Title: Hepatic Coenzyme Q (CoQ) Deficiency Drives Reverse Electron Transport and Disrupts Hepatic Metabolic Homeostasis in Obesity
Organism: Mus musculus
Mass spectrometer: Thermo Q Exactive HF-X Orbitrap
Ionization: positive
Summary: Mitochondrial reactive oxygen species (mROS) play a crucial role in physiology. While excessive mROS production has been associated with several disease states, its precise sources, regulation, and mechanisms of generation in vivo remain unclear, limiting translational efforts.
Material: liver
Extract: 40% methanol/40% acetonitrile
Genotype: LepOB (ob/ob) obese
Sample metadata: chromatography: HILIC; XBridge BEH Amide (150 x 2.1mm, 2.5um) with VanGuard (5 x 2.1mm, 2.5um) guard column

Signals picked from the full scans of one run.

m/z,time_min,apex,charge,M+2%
185.959,3.24,8.6e4,-,-
145.979,3.24,6.7e4,-,-
187.957,3.24,4.0e4,-,-
162.006,3.24,3.3e4,-,-
179.064,3.24,3.2e4,-,-
278.956,3.24,2.6e4,-,-
350.896,3.24,2.5e4,-,-
132.102,3.24,2.5e4,-,-
402.921,3.24,2.5e4,-,-
444.932,3.24,2.3e4,-,-
182.026,3.24,2.3e4,-,-
250.949,3.24,2.0e4,-,-
147.013,3.24,1.6e4,-,-
234.197,3.24,1.5e4,-,-
255.981,3.26,4.5e4,-,-
280.954,3.26,2.4e4,-,-
280.926,3.26,2.0e4,-,-
202.922,3.29,1.3e5,-,-
368.946,3.29,3.1e4,-,-
308.886,3.29,1.9e4,-,-
178.961,3.29,1.7e4,-,-
199.949,3.29,1.4e4,-,-
351.002,3.29,1.3e4,-,-
291.070,3.31,1.4e5,1,-
263.985,3.31,6.3e4,-,-
307.044,3.31,5.0e4,-,-
177.102,3.31,4.8e4,-,-
362.929,3.31,4.4e4,-,-
269.088,3.31,3.7e4,-,-
184.971,3.31,2.7e4,-,-
380.956,3.31,1.6e4,-,-
204.994,3.31,1.6e4,-,-
282.014,3.31,1.5e4,-,-
321.952,3.31,1.5e4,-,-
226.988,3.33,4.2e4,-,-
345.988,3.33,2.0e4,-,-
203.035,3.35,3.1e4,-,-
160.133,3.35,2.4e4,-,-
410.851,3.35,1.4e4,-,-
343.004,3.35,1.4e4,-,-
297.202,3.38,4.1e4,-,-
146.118,3.38,3.5e4,-,-
217.047,3.38,1.8e4,-,-
234.082,3.38,1.7e4,-,-
252.940,3.40,7.0e4,-,-
368.978,3.40,3.9e4,-,-
326.968,3.40,2.4e4,-,-
244.965,3.40,1.4e4,-,-
292.992,3.43,1.8e5,-,-
232.971,3.43,6.9e4,-,-
217.006,3.43,5.3e4,-,-
430.126,3.43,4.7e4,-,-
190.961,3.43,4.4e4,-,-
195.063,3.43,3.8e4,-,-
120.982,3.43,3.4e4,-,-
208.971,3.43,3.2e4,-,-
138.993,3.43,3.1e4,-,-
450.981,3.43,2.0e4,-,-
232.218,3.43,1.9e4,-,-
346.931,3.43,1.8e4,-,-
140.033,3.43,1.7e4,-,-
432.123,3.43,1.6e4,-,-
140.991,3.43,1.6e4,-,-
229.000,3.45,1.4e5,-,-
252.016,3.45,1.1e5,-,-
168.979,3.45,6.5e4,-,-
85.029,3.45,3.6e4,-,-
186.989,3.45,2.8e4,-,-
233.152,3.45,2.7e4,-,-
286.975,3.45,2.3e4,-,-
180.033,3.45,1.9e4,-,-
247.227,3.45,1.8e4,-,-
456.998,3.45,1.7e4,-,-
256.999,3.45,1.5e4,-,-
196.154,3.45,1.5e4,-,-
130.087,3.45,1.5e4,-,-
217.968,3.45,1.4e4,-,-
235.077,3.45,1.4e4,-,-
323.003,3.47,1.5e5,1,-
170.013,3.47,1.4e5,-,-
241.000,3.47,1.2e5,-,-
188.023,3.47,8.8e4,-,-
324.846,3.47,8.5e4,-,-
428.999,3.47,3.1e4,-,-
386.989,3.47,2.9e4,-,-
435.016,3.47,2.8e4,-,-
207.018,3.47,2.7e4,-,-
150.977,3.47,2.3e4,-,-
240.967,3.47,2.1e4,-,-
459.010,3.47,2.0e4,-,-
341.872,3.47,2.0e4,-,-
302.206,3.47,1.9e4,-,-
339.874,3.47,1.8e4,-,-
316.986,3.47,1.8e4,-,-
350.838,3.47,1.7e4,-,-
700.627,3.47,1.6e4,-,-
541.013,3.47,1.5e4,-,-
330.137,3.47,1.4e4,-,-
229.960,3.47,1.4e4,-,-
189.007,3.49,1.1e5,-,-
